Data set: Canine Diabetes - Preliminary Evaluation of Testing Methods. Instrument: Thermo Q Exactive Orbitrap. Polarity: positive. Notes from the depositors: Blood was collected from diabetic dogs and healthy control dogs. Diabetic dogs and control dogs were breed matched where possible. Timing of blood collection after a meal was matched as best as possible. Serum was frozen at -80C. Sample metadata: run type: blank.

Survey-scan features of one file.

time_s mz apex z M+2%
592 445.2759 7.8e4 - -
592 213.9822 6.9e4 - -
592 92.5223 3.6e5 - -
592 327.2154 2.8e5 1 -
592 367.2080 2.5e5 1 -
593 79.0178 1.9e5 - -
593 82.0221 5.3e5 - -
593 123.5501 8.0e4 - -
593 117.0278 7.3e4 - -
594 70.0124 6.3e5 - -
594 442.3363 1.9e5 1 -
594 447.2918 9.3e4 - -
594 425.3095 7.6e4 - -
595 82.0220 5.3e5 - -
595 205.1582 1.2e5 - -
596 223.1686 4.3e5 1 -
596 327.2156 2.8e5 1 -
596 83.5168 1.9e5 - -
596 99.0138 1.8e5 - -
596 263.1609 1.2e5 - -
596 95.0438 2.8e5 - -
597 133.1009 7.1e4 - -
597 167.0694 6.7e4 - -
597 200.1640 2.6e5 - -
598 152.0161 9.0e4 - -
598 82.0221 4.9e5 - -
598 77.9985 1.3e5 - -
598 222.1459 2.7e5 - -
598 91.5044 1.4e5 - -
599 158.1899 9.6e4 - -
599 82.0192 1.1e5 - -
600 102.0064 2.8e5 - -
600 91.5044 1.6e5 - -
600 191.1037 1.3e5 - -
600 90.5067 3.7e5 - -
600 212.1638 1.2e5 - -
600 252.1560 9.6e4 - -
601 82.0221 5.3e5 - -
601 230.1743 3.1e5 1 -
601 377.1848 2.2e5 1 -
601 102.0608 3.0e5 - -
601 83.5168 2.1e5 - -
601 145.0644 8.6e4 - -
601 91.5044 1.4e5 - -
601 154.0698 7.5e4 - -
602 82.5371 2.8e5 - -
602 74.0964 2.7e5 - -
602 216.1952 2.2e5 - -
602 238.1771 1.4e5 - -
602 187.1325 9.3e4 - -
603 263.1610 2.6e5 1 -
603 123.0450 1.3e5 - -
603 84.0637 4.3e5 - -
603 90.5067 3.7e5 - -
603 151.1114 2.0e5 - -
603 349.2573 1.8e5 1 -
603 91.5044 1.5e5 - -
603 371.2394 6.8e4 - -
603 102.0063 2.5e5 - -
604 214.6189 1.2e5 - -
604 102.0653 7.4e4 - -
604 237.1093 8.5e4 - -
605 102.1412 7.3e4 - -
605 91.5044 1.4e5 - -
605 101.9253 7.4e4 - -
605 88.5089 1.2e5 - -
605 112.0282 7.3e4 - -
605 83.5168 2.0e5 - -
606 82.0221 5.4e5 - -
606 90.5067 4.0e5 - -
606 193.9731 1.9e5 - -
607 83.5168 1.9e5 - -
607 91.5044 1.6e5 - -
607 70.0124 6.0e5 - -
607 99.0138 1.9e5 - -
607 104.5318 1.7e5 - -
607 225.1113 9.7e4 - -
608 181.0855 7.0e4 - -
608 83.5168 1.8e5 - -
608 91.5044 1.8e5 - -
608 79.0177 1.7e5 - -
609 226.0491 8.0e4 - -
609 73.5316 1.4e5 - -
610 103.0314 4.8e5 - -
610 213.1457 6.4e5 1 -
610 191.1637 4.3e5 - -
610 74.0964 2.5e5 - -
611 347.2296 7.9e4 - -
611 82.0221 5.1e5 - -
611 83.5168 1.9e5 - -
611 92.5222 2.8e5 - -
612 511.1197 8.7e4 - -
613 91.5044 1.6e5 - -
613 82.0220 5.2e5 - -
613 99.0138 1.8e5 - -
613 123.0450 1.4e5 - -
613 167.5750 7.7e4 - -
614 349.2571 1.7e5 1 -
614 214.6188 9.8e4 - -
614 90.5067 4.5e5 - -
615 88.0756 2.9e5 - -
615 83.5168 1.9e5 - -
615 89.0080 1.5e5 - -
616 82.5370 2.3e5 - -
616 102.1415 8.2e4 - -
616 91.5044 1.8e5 - -
616 181.0854 6.8e4 - -
616 82.0220 5.0e5 - -
616 92.5223 3.0e5 - -
617 70.0124 6.4e5 - -
617 88.5089 8.6e4 - -
618 82.0220 4.9e5 - -
618 163.5620 7.6e4 - -
619 90.5067 4.2e5 - -
619 89.0080 1.4e5 - -
619 101.9253 7.3e4 - -
619 106.0287 1.9e5 - -
619 73.5316 1.4e5 - -
620 91.5044 1.9e5 - -
620 500.3782 2.1e5 - -
620 237.1466 6.8e4 - -
620 227.1271 1.2e5 - -
620 234.1457 7.7e4 - -
621 82.5371 2.7e5 - -
621 73.5316 1.4e5 - -
621 102.1414 6.8e4 - -
621 505.3337 7.5e4 - -
621 483.3516 7.3e4 - -
621 618.4406 7.5e4 - -
621 90.5067 4.5e5 - -
621 209.0426 9.3e4 - -
622 83.5168 1.9e5 - -
622 90.5067 4.5e5 - -
622 89.0080 1.4e5 - -
623 427.2655 2.6e5 1 -
623 387.2729 1.7e5 - -
623 242.6321 1.1e5 - -
623 102.0080 2.4e5 - -
623 91.5044 1.9e5 - -
623 99.0138 1.9e5 - -
623 291.2157 2.1e5 1 -
624 313.1975 2.1e5 - -
624 308.2421 1.4e5 - -
624 91.5044 2.0e5 - -
624 89.0080 1.7e5 - -
625 70.0124 5.6e5 - -
625 90.5067 4.9e5 - -
625 101.9253 7.2e4 - -
625 102.0059 2.7e5 - -
626 92.5223 2.8e5 - -
626 217.1429 1.5e5 - -
626 169.0749 1.4e5 - -
626 102.1413 6.7e4 - -
626 144.1379 1.2e5 - -
626 101.9273 6.9e4 - -
626 73.5316 1.5e5 - -
628 405.2834 6.2e5 1 -
628 82.0221 5.1e5 - -
628 422.3101 1.8e5 1 -
628 250.6181 7.6e4 - -
628 242.6320 5.0e5 2 -
628 387.2728 2.4e5 - -
628 222.1186 1.2e5 2 -
629 82.0192 1.2e5 - -
629 167.5751 9.6e4 - -
630 173.1167 8.6e4 - -
630 112.0282 6.8e4 - -
630 82.0221 4.6e5 - -
630 147.0619 6.8e4 - -
631 251.0631 7.2e4 - -
631 90.5067 5.3e5 - -
631 91.5044 1.8e5 - -
632 136.0213 8.2e4 - -
632 237.1464 7.6e4 - -
633 91.5044 1.9e5 - -
633 182.5986 1.8e5 - -
633 121.0645 8.0e4 - -
633 90.5067 4.9e5 - -
634 102.0063 2.6e5 - -
634 83.5168 1.9e5 - -
634 90.5037 6.8e4 - -
634 91.5044 2.0e5 - -
635 405.2833 4.4e5 1 -
635 387.2727 4.3e5 1 -
635 422.3100 2.6e5 1 -
636 242.6319 4.2e5 2 -
636 222.1188 1.4e5 - -
636 235.1297 1.0e5 - -
636 230.1742 8.3e4 - -
636 90.5067 5.1e5 - -
637 209.1530 1.9e5 - -
638 90.5067 5.5e5 - -
639 155.1426 2.1e5 - -
639 91.5044 2.1e5 - -
639 70.0124 5.3e5 - -
639 89.0080 1.7e5 - -
639 82.0221 5.0e5 - -
639 83.5168 1.9e5 - -
639 601.1874 9.6e4 - -
640 214.1794 2.0e5 1 -
640 73.5316 1.5e5 - -
640 91.5044 2.2e5 - -
641 70.0124 5.6e5 - -
641 215.1269 7.3e4 - -
641 102.0060 2.7e5 - -
641 90.5067 5.7e5 - -
641 83.5168 2.0e5 - -
641 123.0450 1.2e5 - -
642 236.1614 2.1e5 - -
642 167.0696 6.8e4 - -
642 210.1847 4.3e5 1 -
642 82.0221 5.0e5 - -
642 91.5044 2.5e5 - -
642 250.1769 7.6e4 - -
642 101.9252 7.2e4 - -
643 92.5223 2.7e5 - -
643 232.1900 9.6e4 - -
643 90.5067 6.2e5 - -
643 102.0609 2.8e5 - -
643 70.0124 5.1e5 - -
643 102.1413 7.8e4 - -
644 541.3933 7.5e4 - -
644 82.0220 4.8e5 - -
644 83.5167 1.8e5 - -
644 91.0084 6.8e4 - -
644 102.0654 7.3e4 - -
644 102.0061 2.7e5 - -
644 563.3746 7.4e4 1 -
644 83.5168 1.6e5 - -
644 201.1480 6.9e4 - -
645 558.4198 2.4e5 1 -
645 90.5066 6.5e5 - -
645 82.0221 5.0e5 - -
645 91.5044 2.4e5 - -
646 90.5067 5.9e5 - -
646 102.0610 2.9e5 - -
646 83.5168 2.1e5 - -
646 89.0080 1.9e5 - -
646 261.1089 1.1e5 - -
646 109.0647 7.2e4 - -
647 83.5168 1.8e5 - -
647 82.5371 2.7e5 - -
647 91.5044 2.3e5 - -
647 233.1894 9.6e4 - -
647 327.1399 6.7e4 - -
649 70.0124 4.8e5 - -
649 113.0354 2.4e5 - -
649 101.9257 7.9e4 - -
650 89.0080 1.9e5 - -
650 82.5371 2.6e5 - -
650 467.0937 9.7e4 - -
650 70.0124 5.5e5 - -
650 102.0079 2.1e5 - -
651 83.5168 1.9e5 - -
651 123.0450 1.1e5 1 -
652 89.0080 1.6e5 - -
652 251.1615 7.1e4 - -
652 91.5044 2.9e5 - -
653 202.2159 1.5e5 - -
653 82.0221 5.1e5 - -
653 92.5223 2.7e5 - -
653 123.0451 1.3e5 - -
653 83.5168 1.8e5 - -
654 467.0940 1.1e5 - -
654 156.9837 7.2e4 - -
654 89.0081 2.2e5 - -
655 261.1089 6.0e5 1 -
655 82.0221 4.7e5 - -
655 239.1269 1.6e5 - -
655 163.0749 1.5e5 - -
655 180.0671 7.2e4 - -
656 102.0648 7.2e4 - -
656 139.1114 1.8e5 - -
656 227.1294 8.2e4 - -
656 235.1133 2.2e5 2 -
656 236.1109 8.5e4 - -
656 165.1272 7.7e4 - -
657 348.2734 2.6e5 1 -
657 213.5997 1.6e5 2 -
657 163.1113 1.2e5 - -
657 410.2203 9.4e4 - -
657 197.6251 7.6e4 - -
657 70.0124 5.1e5 - -
657 234.1130 1.2e5 - -
657 218.1385 7.6e4 - -
657 207.1358 7.6e4 - -
657 167.1427 6.7e4 - -
658 83.5168 1.9e5 - -
659 95.0438 2.9e5 - -
659 366.2841 2.0e5 - -
659 371.2394 1.4e5 1 -
659 349.2571 8.8e4 - -
659 82.0221 5.2e5 - -
659 89.0081 2.1e5 - -
659 231.1583 9.9e4 - -
659 102.0062 2.8e5 - -
659 91.5044 3.0e5 - -
659 176.0829 8.3e4 - -
660 387.2728 1.3e5 - -
660 83.5168 1.9e5 - -
660 73.5316 1.5e5 - -
660 327.1403 9.2e4 - -
660 129.5548 7.2e4 - -
660 114.5581 9.2e4 - -
661 102.0650 8.3e4 - -
661 102.0609 3.1e5 - -
661 92.5223 2.7e5 - -
662 163.0749 1.8e5 - -
662 180.0672 1.1e5 - -
662 83.5167 1.8e5 - -
662 239.1270 3.2e5 1 -
662 123.5503 8.4e4 - -
663 102.0635 1.5e5 - -
663 82.0221 5.2e5 - -
663 83.5168 1.8e5 - -
663 163.0387 3.4e5 1 -
663 195.0647 1.9e5 - -
663 222.1189 3.3e5 2 -
664 224.4955 1.1e5 - -
664 234.1132 1.0e5 - -
664 429.2713 7.1e4 - -
664 284.9604 6.4e5 1 87
664 235.1134 2.5e5 2 -
664 213.5999 2.3e5 2 -
664 288.9542 2.1e5 - -
664 223.4969 1.1e5 - -
664 236.1110 8.8e4 - -
664 214.6001 8.5e4 - -
664 203.9823 8.5e4 - -
664 211.1322 8.3e4 - -
664 350.2199 7.8e4 - -
664 197.6252 7.7e4 - -
664 295.2259 6.1e5 1 -
664 348.2734 4.1e5 1 -
664 202.9836 7.4e4 - -
664 102.0651 7.1e4 - -
664 327.1403 1.5e5 - -
664 410.2200 9.4e4 - -
664 218.1383 7.4e4 - -
665 195.1739 3.6e5 1 -
665 387.2729 1.7e5 1 -
665 213.1842 1.0e5 - -
665 223.1688 6.7e4 - -
665 177.1634 1.4e5 - -
665 101.9251 7.1e4 - -
665 235.1664 7.9e4 - -
665 181.1584 7.9e4 - -
665 91.0083 7.6e4 - -
665 74.0964 2.8e5 - -
665 242.6321 9.3e4 - -
665 102.1414 7.4e4 - -
666 83.5168 1.8e5 - -
666 616.4618 2.0e5 1 -
666 621.4166 7.1e4 - -
666 599.4347 6.8e4 - -
668 163.1113 4.9e5 1 -
668 131.5522 1.5e5 - -
668 83.5168 2.0e5 - -
668 172.1691 1.2e5 - -
669 82.0221 5.1e5 - -
669 73.5316 1.4e5 - -
669 82.0192 1.2e5 - -
669 124.5434 3.4e5 - -
669 181.0403 5.2e5 2 -
669 83.5168 1.7e5 - -
669 160.5271 8.2e4 - -
669 223.0630 2.6e5 - -
669 325.0254 7.6e4 - -
669 182.0389 7.0e4 - -
670 74.0600 4.1e5 - -
670 157.1220 2.8e5 - -
672 89.0081 2.2e5 - -
672 73.5316 1.4e5 - -
673 70.0124 4.8e5 - -
673 91.5044 3.8e5 - -
673 183.1375 1.9e5 1 -
673 95.0438 2.8e5 - -
673 89.0080 2.4e5 - -
673 99.0138 1.7e5 - -
674 89.0080 2.2e5 - -
674 82.0220 5.0e5 - -
674 83.5168 1.9e5 - -
674 269.1907 7.2e4 - -
674 82.5371 2.3e5 - -
674 123.5449 9.7e4 - -
675 73.5316 1.4e5 - -
675 82.0221 4.4e5 - -
675 89.0080 2.4e5 - -
676 195.1739 7.7e4 - -
676 197.1531 2.4e5 1 -
676 229.1793 1.3e5 - -
676 215.1636 4.7e5 1 -
676 111.0511 8.8e4 - -
676 82.0221 4.9e5 - -
676 168.0854 1.9e5 - -
677 70.0124 4.8e5 - -
677 154.0877 8.2e4 - -
677 70.0124 4.7e5 - -
677 79.0178 1.3e5 - -
677 83.5167 1.8e5 - -
